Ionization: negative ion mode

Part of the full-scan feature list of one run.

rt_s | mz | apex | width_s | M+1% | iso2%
498 | 238.859 | 3.2e1 | 5 | - | -
498 | 259.808 | 1.8e1 | 6 | - | -
498 | 101.962 | 1.7e1 | 7 | - | -
498 | 403.697 | 1.4e1 | 12 | - | -
498 | 317.749 | 1.3e1 | 13 | - | -
498 | 410.731 | 1.1e1 | 8 | - | -
498 | 675.541 | 1.0e1 | 5 | - | -
499 | 429.781 | 2.9e1 | 7 | - | -
499 | 301.773 | 2.7e1 | 18 | - | -
499 | 142.890 | 2.3e1 | 23 | - | -
499 | 218.821 | 2.0e1 | 34 | - | -
499 | 174.896 | 1.8e1 | 7 | - | -
499 | 206.871 | 1.4e1 | 14 | - | -
499 | 655.620 | 8.9e0 | 6 | - | -
501 | 365.714 | 2.5e1 | 10 | - | -
501 | 146.930 | 1.8e1 | 14 | - | -
501 | 494.712 | 1.6e1 | 11 | - | -
502 | 533.680 | 1.9e1 | 8 | - | -
502 | 442.668 | 1.4e1 | 6 | - | -
502 | 123.966 | 1.1e1 | 11 | - | -
503 | 344.852 | 2.8e1 | 19 | - | -
503 | 429.790 | 2.8e1 | 14 | - | -
503 | 245.804 | 1.3e1 | 7 | - | -
505 | 307.777 | 3.9e1 | 20 | - | -
505 | 220.821 | 2.8e1 | 10 | - | -
505 | 214.823 | 1.6e1 | 11 | - | -
505 | 316.853 | 1.4e1 | 8 | - | -
505 | 450.680 | 1.4e1 | 10 | - | -
505 | 186.885 | 1.2e1 | 6 | - | -
505 | 559.661 | 8.1e0 | 4 | - | -
506 | 148.899 | 2.1e1 | 10 | - | -
506 | 219.815 | 1.2e1 | 10 | - | -
507 | 303.773 | 3.1e1 | 7 | - | -
507 | 418.772 | 2.5e1 | 9 | - | -
508 | 216.824 | 1.7e1 | 17 | - | -
509 | 299.781 | 2.6e1 | 17 | - | -
509 | 187.880 | 2.0e1 | 12 | - | -
509 | 174.857 | 1.7e1 | 8 | - | -
510 | 218.817 | 2.2e1 | 11 | - | -
510 | 536.708 | 1.1e1 | 8 | - | -
510 | 681.589 | 1.0e1 | 10 | - | -
511 | 296.783 | 2.5e1 | 13 | - | -
511 | 136.886 | 1.2e1 | 22 | - | -
512 | 242.853 | 3.2e1 | 8 | - | -
512 | 220.824 | 2.8e1 | 13 | - | -
512 | 188.881 | 2.1e1 | 32 | - | -
512 | 250.937 | 1.8e1 | 9 | - | -
512 | 445.679 | 1.6e1 | 8 | - | -
512 | 206.867 | 9.1e0 | 9 | - | -
512 | 403.697 | 8.6e0 | 7 | - | -
512 | 254.822 | 8.1e0 | 7 | - | -
513 | 240.860 | 4.1e1 | 18 | - | -
513 | 309.778 | 1.8e1 | 8 | - | -
513 | 314.770 | 1.7e1 | 10 | - | -
513 | 450.654 | 1.4e1 | 6 | - | -
513 | 224.815 | 1.3e1 | 11 | - | -
513 | 357.712 | 1.2e1 | 6 | - | -
513 | 497.713 | 1.2e1 | 5 | - | -
513 | 246.924 | 1.1e1 | 8 | - | -
513 | 379.774 | 9.7e0 | 7 | - | -
514 | 308.773 | 3.5e1 | 11 | - | -
514 | 300.782 | 3.1e1 | 10 | - | -
514 | 598.553 | 1.6e1 | 12 | - | -
515 | 166.889 | 1.5e1 | 19 | - | -
516 | 163.882 | 2.4e1 | 9 | - | -
516 | 186.881 | 1.3e1 | 7 | - | -
517 | 190.883 | 2.9e1 | 27 | - | -
517 | 303.775 | 2.8e1 | 7 | - | -
517 | 340.842 | 2.4e1 | 8 | - | -
517 | 216.821 | 2.1e1 | 12 | - | -
517 | 406.701 | 1.2e1 | 5 | - | -
517 | 104.926 | 7.1e0 | 9 | - | -
518 | 299.776 | 2.3e1 | 7 | - | -
518 | 418.778 | 2.3e1 | 13 | - | -
519 | 360.706 | 2.1e1 | 9 | - | -
519 | 101.965 | 1.9e1 | 18 | - | -
519 | 358.722 | 1.3e1 | 12 | - | -
520 | 270.856 | 3.4e1 | 78 | - | -
520 | 174.854 | 2.2e1 | 31 | - | -
520 | 137.001 | 1.8e1 | 9 | - | -
520 | 146.929 | 1.5e1 | 14 | - | -
520 | 675.574 | 1.3e1 | 11 | - | -
521 | 307.772 | 3.4e1 | 13 | - | -
522 | 240.854 | 3.9e1 | 11 | - | -
522 | 187.882 | 2.2e1 | 10 | - | -
522 | 238.856 | 2.0e1 | 5 | - | -
522 | 182.931 | 1.3e1 | 5 | - | -
523 | 301.775 | 2.6e1 | 6 | - | -
523 | 248.932 | 2.5e1 | 9 | - | -
523 | 243.849 | 2.4e1 | 13 | - | -
523 | 431.785 | 9.1e0 | 10 | - | -
524 | 364.729 | 2.4e1 | 7 | - | -
525 | 261.807 | 2.2e1 | 9 | - | -
525 | 633.598 | 1.4e1 | 6 | - | -
525 | 404.689 | 8.1e0 | 6 | - | -
527 | 140.894 | 3.2e1 | 50 | - | -
527 | 246.847 | 2.5e1 | 11 | - | -
527 | 342.847 | 2.1e1 | 11 | - | -
527 | 180.934 | 1.4e1 | 9 | - | -
527 | 503.713 | 1.3e1 | 15 | - | -
528 | 238.861 | 2.6e1 | 20 | - | -
528 | 218.825 | 1.9e1 | 12 | - | -
528 | 214.818 | 1.7e1 | 6 | - | -
528 | 536.686 | 1.2e1 | 10 | - | -
529 | 200.886 | 3.6e1 | 58 | - | -
529 | 457.770 | 1.5e1 | 10 | - | -
530 | 204.879 | 1.8e1 | 17 | - | -
531 | 344.840 | 3.2e1 | 6 | - | -
531 | 316.860 | 1.2e1 | 16 | - | -
532 | 242.852 | 3.6e1 | 15 | - | -
532 | 148.896 | 2.8e1 | 49 | - | -
532 | 529.692 | 2.8e1 | 10 | - | -
532 | 256.816 | 2.2e1 | 10 | - | -
532 | 318.749 | 2.1e1 | 13 | - | -
532 | 246.935 | 1.9e1 | 5 | - | -
532 | 176.861 | 1.4e1 | 13 | - | -
532 | 186.879 | 1.1e1 | 5 | - | -
533 | 142.889 | 2.7e1 | 26 | - | -
533 | 102.933 | 2.6e1 | 16 | - | -
533 | 390.795 | 1.7e1 | 8 | - | -
533 | 104.927 | 1.2e1 | 7 | - | -
533 | 756.500 | 8.1e0 | 7 | - | -
533 | 510.706 | 5.8e0 | 7 | - | -
536 | 163.883 | 2.1e1 | 17 | - | -
536 | 299.778 | 2.0e1 | 13 | - | -
536 | 117.927 | 1.2e1 | 19 | - | -
536 | 102.963 | 1.0e1 | 6 | - | -
537 | 234.868 | 1.7e1 | 6 | - | -
537 | 368.711 | 1.6e1 | 8 | - | -
537 | 219.819 | 1.3e1 | 6 | - | -
537 | 192.881 | 1.1e1 | 22 | - | -
538 | 202.889 | 3.1e1 | 9 | - | -
539 | 216.822 | 2.2e1 | 18 | - | -
539 | 174.895 | 1.8e1 | 6 | - | -
539 | 222.823 | 1.8e1 | 9 | - | -
539 | 457.785 | 1.6e1 | 7 | - | -
539 | 637.615 | 1.0e1 | 6 | - | -
539 | 136.889 | 7.1e0 | 7 | - | -
540 | 307.774 | 3.4e1 | 34 | - | -
540 | 344.850 | 2.7e1 | 14 | - | -
540 | 140.897 | 2.1e1 | 7 | - | -
540 | 488.767 | 1.4e1 | 9 | - | -
540 | 206.872 | 1.0e1 | 8 | - | -
540 | 136.884 | 8.1e0 | 10 | - | -
541 | 490.765 | 1.9e1 | 18 | - | -
541 | 487.727 | 1.0e1 | 9 | - | -
541 | 447.801 | 9.1e0 | 7 | - | -
541 | 192.922 | 8.1e0 | 11 | - | -
542 | 429.786 | 3.2e1 | 29 | - | -
542 | 256.819 | 2.4e1 | 10 | - | -
542 | 259.812 | 2.1e1 | 9 | - | -
542 | 496.704 | 2.1e1 | 14 | - | -
542 | 361.708 | 1.8e1 | 8 | - | -
542 | 237.862 | 1.1e1 | 7 | - | -
543 | 634.995 | 2.7e1 | 13 | - | -
543 | 220.825 | 2.1e1 | 6 | - | -
543 | 238.856 | 2.0e1 | 10 | - | -
543 | 246.927 | 1.8e1 | 8 | - | -
543 | 217.819 | 1.6e1 | 24 | - | -
543 | 430.778 | 1.6e1 | 8 | - | -
543 | 102.961 | 1.4e1 | 5 | - | -
543 | 258.809 | 1.3e1 | 10 | - | -
544 | 142.892 | 2.5e1 | 10 | - | -
544 | 246.850 | 2.4e1 | 7 | - | -
544 | 102.929 | 2.1e1 | 8 | - | -
544 | 488.752 | 2.1e1 | 10 | - | -
544 | 163.886 | 1.4e1 | 4 | - | -
544 | 406.701 | 1.2e1 | 7 | - | -
544 | 632.967 | 1.2e1 | 7 | - | -
545 | 300.779 | 3.2e1 | 38 | - | -
545 | 244.852 | 3.0e1 | 10 | - | -
545 | 636.998 | 2.3e1 | 13 | - | -
546 | 174.860 | 2.6e1 | 27 | - | -
546 | 526.090 | 1.3e1 | 9 | - | -
546 | 345.848 | 9.1e0 | 8 | - | -
547 | 404.702 | 1.3e1 | 7 | - | -
547 | 784.942 | 1.2e1 | 9 | - | -
548 | 240.861 | 3.7e1 | 5 | - | -
548 | 531.698 | 3.0e1 | 9 | - | -
548 | 452.696 | 1.2e1 | 8 | - | -
549 | 554.650 | 8.5e0 | 8 | - | -
549 | 587.579 | 7.4e0 | 6 | - | -
550 | 220.821 | 2.8e1 | 13 | - | -
550 | 299.782 | 1.9e1 | 11 | - | -
550 | 239.867 | 1.6e1 | 8 | - | -
550 | 515.643 | 1.0e1 | 6 | - | -
550 | 502.619 | 1.0e1 | 9 | - | -
550 | 134.886 | 1.0e1 | 10 | - | -
551 | 342.843 | 2.9e1 | 17 | - | -
551 | 148.895 | 2.6e1 | 41 | - | -
552 | 240.856 | 3.5e1 | 5 | - | -
552 | 344.847 | 2.3e1 | 10 | - | -
552 | 243.850 | 2.0e1 | 9 | - | -
552 | 216.818 | 1.7e1 | 8 | - | -
552 | 117.923 | 1.2e1 | 17 | - | -
553 | 390.787 | 1.7e1 | 6 | - | -
553 | 236.093 | 1.6e1 | 12 | - | -
553 | 222.818 | 1.5e1 | 6 | - | -
553 | 368.972 | 1.1e1 | 6 | - | -
554 | 301.775 | 2.7e1 | 18 | - | -
